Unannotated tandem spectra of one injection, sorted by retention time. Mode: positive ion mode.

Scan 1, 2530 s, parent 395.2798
```
211.1371 0.10
248.1823 0.06
379.3139 0.04
393.2128 1.00
393.2887 0.04
395.2792 0.12
```

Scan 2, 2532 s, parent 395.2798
```
90.9833 0.05
95.0854 0.06
135.1202 0.05
150.0251 0.05
190.0506 0.05
211.1290 0.04
211.9895 0.05
228.2713 0.05
258.1468 0.05
261.1277 0.06
359.7015 0.05
393.2112 1.00
393.2797 0.05
395.2778 0.14
```

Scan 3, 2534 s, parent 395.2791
```
135.1201 0.05
211.1303 0.10
265.1191 0.06
312.1294 0.07
312.2277 0.06
318.2717 0.05
327.2233 0.06
329.1721 0.05
393.2109 1.00
393.3119 0.09
```

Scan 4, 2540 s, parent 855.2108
```
184.0767 0.05
226.9567 0.09
227.0601 0.04
239.1047 0.05
291.1683 0.04
294.9401 0.04
310.9026 0.04
355.0693 0.08
356.0788 0.05
357.0681 0.09
358.0844 0.04
371.1038 0.12
375.0881 0.05
378.8987 0.13
430.0906 0.06
430.9179 0.11
432.1010 0.05
447.1069 0.05
498.9094 0.05
591.5420 0.05
853.1970 0.06
855.2075 1.00
```

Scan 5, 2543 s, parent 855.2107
```
175.9540 0.06
184.0769 0.11
223.0662 0.10
226.7818 0.06
226.9552 0.16
242.9253 0.07
243.9471 0.05
355.0771 0.11
356.0716 0.07
359.0307 0.05
365.9374 0.05
372.1076 0.07
373.1008 0.11
374.1071 0.05
379.9099 0.07
430.9127 0.07
431.0915 0.06
446.1252 0.10
447.1006 0.12
465.2104 0.07
506.1111 0.06
855.2117 1.00
```

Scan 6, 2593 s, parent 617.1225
```
226.0482 0.04
226.9521 0.05
227.0388 0.04
265.9588 0.03
282.0575 0.02
283.0496 0.02
299.0699 0.05
300.0577 0.03
301.0583 0.02
302.0538 0.04
336.1726 0.04
356.0669 0.03
357.0622 0.03
363.2560 0.03
392.3175 0.03
393.3106 0.03
434.0681 0.03
473.3068 0.03
481.2764 0.05
615.1469 0.05
615.5626 0.03
617.1219 1.00
```

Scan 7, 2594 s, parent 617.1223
```
100.0901 0.04
158.9645 0.05
223.0645 0.05
225.0417 0.04
225.0783 0.04
226.9536 0.09
248.0569 0.04
264.2757 0.04
268.8009 0.04
282.0457 0.04
301.0575 0.05
356.0743 0.03
469.3526 0.04
615.1427 0.18
617.1219 1.00
```

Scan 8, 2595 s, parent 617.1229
```
223.0657 0.03
224.0718 0.03
225.0659 0.02
226.9586 0.08
231.1015 0.04
265.9571 0.04
281.0518 0.03
283.0450 0.03
297.0846 0.04
357.0653 0.05
358.0751 0.05
440.1666 0.04
478.3033 0.03
488.8145 0.03
542.3383 0.04
611.2203 0.04
614.4864 0.04
615.1395 0.09
615.4386 0.04
617.1245 1.00
```

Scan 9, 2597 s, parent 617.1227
```
105.0028 0.03
223.0732 0.03
225.0150 0.03
242.9289 0.04
298.0858 0.02
299.0547 0.03
299.0822 0.04
300.0630 0.05
335.0033 0.03
357.0692 0.03
358.0802 0.03
407.2735 0.03
411.1156 0.04
482.2756 0.05
538.9170 0.03
581.3809 0.03
613.5920 0.03
614.5361 0.03
615.1414 0.08
615.2144 0.03
615.5674 0.05
617.1221 1.00
```

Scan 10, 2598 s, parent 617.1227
```
176.9385 0.04
224.0629 0.03
225.0386 0.04
226.9550 0.03
268.7582 0.04
278.0060 0.04
281.0478 0.04
282.0497 0.06
284.0458 0.07
285.0453 0.04
299.0573 0.03
343.1310 0.05
355.0689 0.04
357.0711 0.03
358.0768 0.04
359.0729 0.04
362.9258 0.04
481.2656 0.03
613.6357 0.04
615.1321 0.11
615.4726 0.04
617.1185 1.00
```

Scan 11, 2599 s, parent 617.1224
```
225.0607 0.05
226.9532 0.03
227.0467 0.04
229.0464 0.04
283.0559 0.05
299.0571 0.03
300.0606 0.04
301.0474 0.03
302.1697 0.03
345.1326 0.04
355.0659 0.04
356.0807 0.03
358.0545 0.03
358.0846 0.04
373.1165 0.04
415.1339 0.03
481.2565 0.04
613.7319 0.04
614.2886 0.04
615.1411 0.05
615.3832 0.03
617.1182 1.00
```

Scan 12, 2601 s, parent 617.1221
```
109.1042 0.03
120.9924 0.03
154.0033 0.02
223.0677 0.03
225.0503 0.02
226.9475 0.07
226.9685 0.03
239.0966 0.02
249.1400 0.02
301.0630 0.05
357.0652 0.05
359.2101 0.02
375.0852 0.02
413.2638 0.02
481.2596 0.06
482.2610 0.02
510.3246 0.03
547.1055 0.02
613.4800 0.02
615.1354 0.06
615.4730 0.03
617.1177 1.00
```

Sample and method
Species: Pseudomonas aeruginosa
Mass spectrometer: maXis
Preparation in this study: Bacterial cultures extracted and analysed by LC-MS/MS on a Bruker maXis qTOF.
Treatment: Pseudomonas quinolone signal
Genotype: phzF2 transposon insertion mutant
Strain: PAO1 phzF2 transposon mutant
Project: Paeruginosa PAO1 - PhzF2 metabolomics
